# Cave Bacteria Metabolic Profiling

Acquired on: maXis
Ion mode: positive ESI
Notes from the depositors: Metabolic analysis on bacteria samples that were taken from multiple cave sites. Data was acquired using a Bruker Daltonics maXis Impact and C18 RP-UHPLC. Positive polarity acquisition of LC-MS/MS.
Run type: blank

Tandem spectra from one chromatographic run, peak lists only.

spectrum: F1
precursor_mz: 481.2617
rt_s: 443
mass: [481.258,345.233,172.094,347.207,186.117,133.062,330.226,395.274,440.651,253.000]
abundance: [999,159,148,102,87,82,81,81,81,78]

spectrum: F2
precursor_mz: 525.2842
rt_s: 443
mass: [525.285,301.139,369.174,194.918,211.145,186.041,233.093,249.108,305.216,353.207]
abundance: [999,102,88,83,79,78,75,71,71,71]

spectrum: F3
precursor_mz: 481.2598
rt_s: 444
mass: [481.261,172.098,479.240,346.248,109.107,159.118,203.024,273.150,186.112,211.902]
abundance: [999,124,109,101,89,84,83,76,75,75]

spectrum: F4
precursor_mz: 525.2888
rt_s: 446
mass: [525.286,172.096,120.093,265.080,97.099,254.100,253.086,182.969,130.089,138.108]
abundance: [999,126,112,94,91,80,71,69,66,65]

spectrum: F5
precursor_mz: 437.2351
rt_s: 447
mass: [437.236,120.082,155.000,259.085,435.217,357.187,308.152,318.028,170.019,191.026]
abundance: [999,77,77,73,73,72,71,71,70,69]

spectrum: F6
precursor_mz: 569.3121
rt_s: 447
mass: [569.316,327.231,489.136,343.230,345.236,259.889,293.208,232.073,301.135,268.121]
abundance: [999,190,162,135,130,128,118,116,116,114]

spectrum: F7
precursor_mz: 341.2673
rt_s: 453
mass: [341.266,205.053,159.122,115.005,95.088,277.048,122.108,109.098,179.182,175.055]
abundance: [999,129,103,101,99,99,96,92,92,89]

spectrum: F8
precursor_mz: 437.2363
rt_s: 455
mass: [437.237,435.297,84.091,184.884,355.215,325.287,306.362,307.162,140.068,123.125]
abundance: [999,135,124,121,113,109,108,95,94,90]

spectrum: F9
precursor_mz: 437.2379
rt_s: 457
mass: [437.235,435.225,373.225,373.187,321.239,113.103,374.186,239.121,321.195,331.219]
abundance: [999,110,105,97,92,81,80,71,71,71]

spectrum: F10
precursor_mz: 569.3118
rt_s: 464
mass: [569.311,158.965,172.098,215.071,301.132,327.239,338.158,153.022,136.891,269.053]
abundance: [999,165,136,113,99,95,93,89,83,83]

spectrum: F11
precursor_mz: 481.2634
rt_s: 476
mass: [481.263,343.222,223.063,172.099,301.063,225.041,299.059,148.934,177.129,229.004]
abundance: [999,154,132,130,86,81,70,69,65,64]

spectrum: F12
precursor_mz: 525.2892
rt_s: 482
mass: [525.288,172.107,254.096,311.967,523.595,343.138,233.079,321.248,523.122,250.109]
abundance: [999,146,97,92,83,82,71,70,70,68]

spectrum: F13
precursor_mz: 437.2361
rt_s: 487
mass: [437.238,184.889,172.093,144.103,241.120,435.268,397.267,402.390,169.059,300.041]
abundance: [999,168,90,88,86,86,79,79,78,78]

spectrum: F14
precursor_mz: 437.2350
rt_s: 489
mass: [437.234,160.124,435.258,139.990,252.069,203.048,119.096,280.826,198.012,270.320]
abundance: [999,113,90,86,86,85,80,80,79,78]

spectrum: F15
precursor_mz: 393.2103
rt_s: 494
mass: [393.208,134.095,149.023,304.243,323.286,109.101,303.220,186.034,164.171,125.058]
abundance: [999,134,134,103,83,82,82,81,77,76]

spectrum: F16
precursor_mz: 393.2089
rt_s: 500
mass: [393.209,199.009,116.973,149.030,275.231,360.210,146.080,184.898,327.239,196.056]
abundance: [999,131,119,119,119,119,117,117,115,113]

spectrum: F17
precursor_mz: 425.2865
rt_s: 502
mass: [425.288,324.322,173.015,420.843,240.280,324.770,275.092,155.058,266.026,274.196]
abundance: [999,139,122,110,109,109,107,104,101,101]

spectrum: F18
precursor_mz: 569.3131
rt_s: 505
mass: [569.312,184.888,172.095,290.896,537.272,158.079,149.130,283.268,284.980,226.073]
abundance: [999,246,106,104,100,98,97,94,94,92]

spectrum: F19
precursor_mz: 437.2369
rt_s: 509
mass: [437.237,435.221,101.065,167.121,254.109,306.223,325.822,121.100,159.012,177.132]
abundance: [999,86,83,80,80,80,79,77,74,74]

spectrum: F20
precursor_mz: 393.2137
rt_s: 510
mass: [393.212,149.024,391.281,323.255,391.327,134.099,349.242,293.242,109.100,165.025]
abundance: [999,292,163,130,130,124,124,109,108,106]

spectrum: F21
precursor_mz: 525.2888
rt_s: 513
mass: [525.287,258.247,184.889,385.898,173.096,301.143,438.243,143.095,172.098,164.920]
abundance: [999,106,98,77,71,70,70,65,63,62]

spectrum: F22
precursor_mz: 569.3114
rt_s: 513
mass: [569.315,172.093,346.789,402.880,553.493,301.143,184.887,140.072,208.890,567.493]
abundance: [999,219,197,128,126,119,115,113,113,110]

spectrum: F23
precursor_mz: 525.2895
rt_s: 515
mass: [525.287,184.889,120.977,522.596,448.069,164.923,172.093,523.258,381.223,171.997]
abundance: [999,142,86,77,74,68,67,65,64,63]

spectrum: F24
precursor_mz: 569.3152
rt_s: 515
mass: [569.311,567.290,185.888,127.089,263.871,404.734,368.365,101.060,202.903,242.896]
abundance: [999,189,142,117,115,115,113,110,110,110]

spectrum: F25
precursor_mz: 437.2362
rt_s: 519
mass: [437.236,183.174,199.006,435.307,161.031,183.042,110.021,107.089,199.026,295.141]
abundance: [999,107,86,84,79,79,75,74,73,72]

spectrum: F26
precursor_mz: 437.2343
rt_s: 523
mass: [437.235,331.175,184.894,313.169,360.863,398.460,389.300,170.995,159.029,245.881]
abundance: [999,114,99,98,84,82,78,75,74,74]

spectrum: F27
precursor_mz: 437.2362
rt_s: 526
mass: [437.236,268.809,296.129,204.129,187.023,158.993,391.278,186.894,202.112,135.081]
abundance: [999,78,77,76,74,73,73,72,72,67]

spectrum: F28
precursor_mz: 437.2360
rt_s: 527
mass: [437.235,184.891,435.218,415.137,434.336,318.734,87.045,355.274,391.283,123.883]
abundance: [999,83,78,75,75,73,70,67,66,66]

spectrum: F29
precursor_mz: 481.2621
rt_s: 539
mass: [481.263,172.097,328.154,189.162,477.338,291.254,309.662,158.082,186.110,216.140]
abundance: [999,95,76,74,74,73,72,71,71,70]

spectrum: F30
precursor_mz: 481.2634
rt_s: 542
mass: [481.263,137.131,479.268,228.228,384.377,95.094,135.118,158.078,240.888,375.327]
abundance: [999,114,109,85,70,69,69,69,69,68]

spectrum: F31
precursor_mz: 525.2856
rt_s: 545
mass: [525.288,184.886,165.142,145.106,204.921,275.151,190.938,357.773,203.178,162.823]
abundance: [999,117,82,70,70,65,64,62,61,58]

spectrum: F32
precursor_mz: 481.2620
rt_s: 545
mass: [481.260,172.098,479.250,417.871,93.077,168.921,151.148,147.081,268.121,341.200]
abundance: [999,124,88,72,66,66,65,64,64,64]

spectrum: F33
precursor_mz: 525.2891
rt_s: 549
mass: [525.288,162.906,523.263,153.099,522.593,197.079,209.238,184.890,117.070,172.099]
abundance: [999,143,114,109,106,103,102,94,85,85]

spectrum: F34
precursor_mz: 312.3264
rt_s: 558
mass: [312.326,310.304,130.120,116.110,100.079,165.119,149.055,228.233,98.983,121.101]
abundance: [999,202,154,130,128,125,123,121,119,119]

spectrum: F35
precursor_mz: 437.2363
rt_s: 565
mass: [437.234,101.060,180.798,435.293,103.991,107.083,292.163,95.082,242.851,119.089]
abundance: [999,89,75,75,64,64,64,61,61,60]

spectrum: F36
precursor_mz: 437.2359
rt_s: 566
mass: [437.236,435.217,109.105,435.300,135.115,434.335,325.211,95.086,173.137,287.106]
abundance: [999,131,114,83,75,67,58,57,57,57]

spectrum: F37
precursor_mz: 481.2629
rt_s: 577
mass: [481.263,172.095,479.246,461.438,175.119,389.281,436.352,119.087,219.181,284.851]
abundance: [999,95,87,67,64,63,59,58,58,58]

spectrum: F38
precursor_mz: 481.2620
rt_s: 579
mass: [481.262,107.086,310.277,479.249,83.086,436.274,121.100,186.123,192.998,99.082]
abundance: [999,126,86,82,80,74,68,68,67,65]

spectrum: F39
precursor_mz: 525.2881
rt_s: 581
mass: [525.287,190.902,523.391,97.101,463.434,523.270,199.932,321.315,519.472,459.424]
abundance: [999,162,124,107,92,88,82,82,81,79]

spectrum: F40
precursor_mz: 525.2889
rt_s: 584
mass: [525.285,190.902,523.426,523.340,479.391,230.117,139.116,237.154,459.416,159.114]
abundance: [999,156,112,81,75,73,72,72,68,67]

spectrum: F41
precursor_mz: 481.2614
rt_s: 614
mass: [481.263,107.087,113.104,376.692,148.980,123.081,125.098,461.429,479.286,83.088]
abundance: [999,87,75,71,67,64,64,62,62,60]

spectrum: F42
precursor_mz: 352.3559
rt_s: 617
mass: [352.360,201.166,350.202,95.088,287.093,156.147,102.093,121.069,148.113,158.984]
abundance: [999,119,119,113,111,109,103,98,98,98]

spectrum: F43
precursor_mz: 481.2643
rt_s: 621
mass: [481.263,254.100,461.430,479.248,244.008,90.040,109.066,293.154,148.120,177.171]
abundance: [999,141,141,133,118,116,113,111,106,106]

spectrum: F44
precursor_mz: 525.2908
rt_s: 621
mass: [525.287,87.042,523.275,105.068,165.135,95.089,297.204,77.040,190.914,239.164]
abundance: [999,147,146,141,114,108,99,96,95,95]

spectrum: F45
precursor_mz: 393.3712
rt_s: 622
mass: [391.351,226.069,322.256,391.194,347.222,149.020,253.101,303.250,121.099,167.079]
abundance: [999,855,747,741,647,625,611,575,554,554]

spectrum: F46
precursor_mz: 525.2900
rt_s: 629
mass: [525.288,111.118,307.734,330.911,310.978,149.150,288.945,522.268,301.199,385.290]
abundance: [999,99,93,93,89,88,88,88,85,85]

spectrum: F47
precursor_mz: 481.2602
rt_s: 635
mass: [481.262,254.098,479.248,189.170,237.114,121.106,181.156,462.439,245.226,341.949]
abundance: [999,231,118,116,115,110,104,101,95,95]

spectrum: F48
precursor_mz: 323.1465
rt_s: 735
mass: [323.146,172.099,220.868,251.129,308.026,321.248,233.901,118.974,231.915,203.892]
abundance: [999,277,238,191,187,185,168,152,152,150]

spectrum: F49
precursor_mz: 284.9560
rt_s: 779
mass: [115.965,235.893,228.892,220.869,233.897,116.971,202.869,192.874,217.887,210.883]
abundance: [999,711,684,425,389,380,372,360,343,322]

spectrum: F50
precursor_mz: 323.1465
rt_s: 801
mass: [323.145,251.125,172.098,254.098,238.882,148.983,87.042,215.890,116.983,185.980]
abundance: [999,358,346,220,186,166,158,158,156,144]
